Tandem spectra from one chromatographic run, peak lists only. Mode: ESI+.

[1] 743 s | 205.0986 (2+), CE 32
	105.0705 -- 241
	107.0493 -- 999
	121.0648 -- 482
	121.1009 -- 250
	127.9564 -- 346
	131.0865 -- 263
	145.1013 -- 536
	145.9667 -- 535
	149.0236 -- 296
	159.1168 -- 575
	159.9463 -- 270
	163.9776 -- 259
	169.1012 -- 206
	177.0405 -- 210
	177.9562 -- 661
	187.1119 -- 774
	190.9972 -- 720
	191.9723 -- 872

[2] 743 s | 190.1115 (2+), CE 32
	81.0696 -- 170
	84.9597 -- 999
	91.0545 -- 147
	125.9620 -- 317
	126.9264 -- 213
	133.0636 -- 129
	134.0678 -- 288
	143.9401 -- 157
	143.9719 -- 548
	144.9370 -- 140
	145.1011 -- 321
	148.0850 -- 156
	158.0131 -- 459
	161.9815 -- 273
	163.1120 -- 257
	173.0966 -- 140
	174.0991 -- 344
	176.0234 -- 296

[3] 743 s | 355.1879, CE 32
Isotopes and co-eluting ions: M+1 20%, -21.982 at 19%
	337.1770 -- 14
	355.1879 -- 999

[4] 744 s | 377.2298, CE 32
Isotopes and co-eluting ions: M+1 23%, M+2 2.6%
	359.2193 -- 30
	377.2298 -- 999

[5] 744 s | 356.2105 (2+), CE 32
	67.0544 -- 149
	81.0699 -- 175
	95.0857 -- 131
	107.0852 -- 55
	109.1017 -- 68
	123.1166 -- 69
	159.1172 -- 65
	265.2155 -- 154
	275.1998 -- 56
	301.2166 -- 172
	305.1790 -- 326
	319.2301 -- 127
	323.1889 -- 86
	338.1785 -- 55
	375.1843 -- 999
	376.1867 -- 150
	393.1949 -- 964
	394.1974 -- 148

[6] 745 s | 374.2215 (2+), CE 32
	67.0545 -- 99
	81.0701 -- 140
	95.0859 -- 116
	109.1021 -- 70
	159.1169 -- 66
	265.2155 -- 173
	275.2011 -- 67
	301.2152 -- 176
	305.1817 -- 124
	319.2264 -- 185
	356.2126 -- 250
	356.7131 -- 82
	357.1771 -- 130
	360.2092 -- 68
	376.1887 -- 80
	393.1950 -- 999
	394.1964 -- 125
	411.2048 -- 171

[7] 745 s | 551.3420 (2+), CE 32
	81.0701 -- 91
	95.0855 -- 90
	265.2176 -- 152
	301.2169 -- 302
	305.1787 -- 158
	319.2263 -- 219
	337.2352 -- 82
	356.2110 -- 864
	356.7130 -- 225
	357.1713 -- 134
	375.1843 -- 786
	376.1884 -- 105
	393.1946 -- 999
	394.1989 -- 133
	411.2046 -- 187
	711.4188 -- 177
	729.4221 -- 242
	747.4330 -- 135

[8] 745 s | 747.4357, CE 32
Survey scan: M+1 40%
	223.0632 -- 42
	241.0747 -- 43
	267.0907 -- 78
	305.1838 -- 73
	331.1559 -- 91
	357.1739 -- 126
	375.1846 -- 432
	393.1953 -- 999
	411.2055 -- 357
	729.4219 -- 56
	747.4358 -- 106

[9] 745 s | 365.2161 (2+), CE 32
	67.0543 -- 131
	81.0700 -- 179
	95.0857 -- 159
	109.1012 -- 107
	159.1167 -- 83
	265.2167 -- 192
	289.2160 -- 98
	301.2165 -- 256
	305.1781 -- 301
	319.2285 -- 158
	323.1891 -- 73
	333.2443 -- 198
	356.2134 -- 216
	357.1715 -- 113
	375.1842 -- 899
	376.1877 -- 121
	393.1952 -- 999
	394.1972 -- 161

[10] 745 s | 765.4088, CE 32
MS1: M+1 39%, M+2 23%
	170.9956 -- 50
	185.0114 -- 70
	189.0046 -- 57
	249.0391 -- 46
	321.1372 -- 102
	349.1322 -- 79
	373.1461 -- 51
	374.1489 -- 53
	375.1470 -- 186
	391.1571 -- 134
	392.1599 -- 149
	393.1575 -- 999
	409.1676 -- 47
	410.1718 -- 47
	411.1680 -- 427
	729.3865 -- 77

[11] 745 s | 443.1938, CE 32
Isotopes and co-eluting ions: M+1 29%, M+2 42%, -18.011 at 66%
	170.9961 -- 52
	174.9905 -- 58
	185.0119 -- 73
	189.0066 -- 109
	249.0432 -- 42
	305.1070 -- 42
	321.1361 -- 193
	349.1317 -- 71
	375.1467 -- 196
	393.1570 -- 999
	397.1834 -- 54
	411.1692 -- 308
	443.1980 -- 157

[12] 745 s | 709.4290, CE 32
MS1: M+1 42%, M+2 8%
	355.1878 -- 999
	377.2350 -- 109
	709.4301 -- 69

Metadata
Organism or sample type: Homo sapiens
Instrument: Thermo Q Exactive HF-X Orbitrap
Birth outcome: Not-live birth
Material: seminal plasma
Clinical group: low semen quality
This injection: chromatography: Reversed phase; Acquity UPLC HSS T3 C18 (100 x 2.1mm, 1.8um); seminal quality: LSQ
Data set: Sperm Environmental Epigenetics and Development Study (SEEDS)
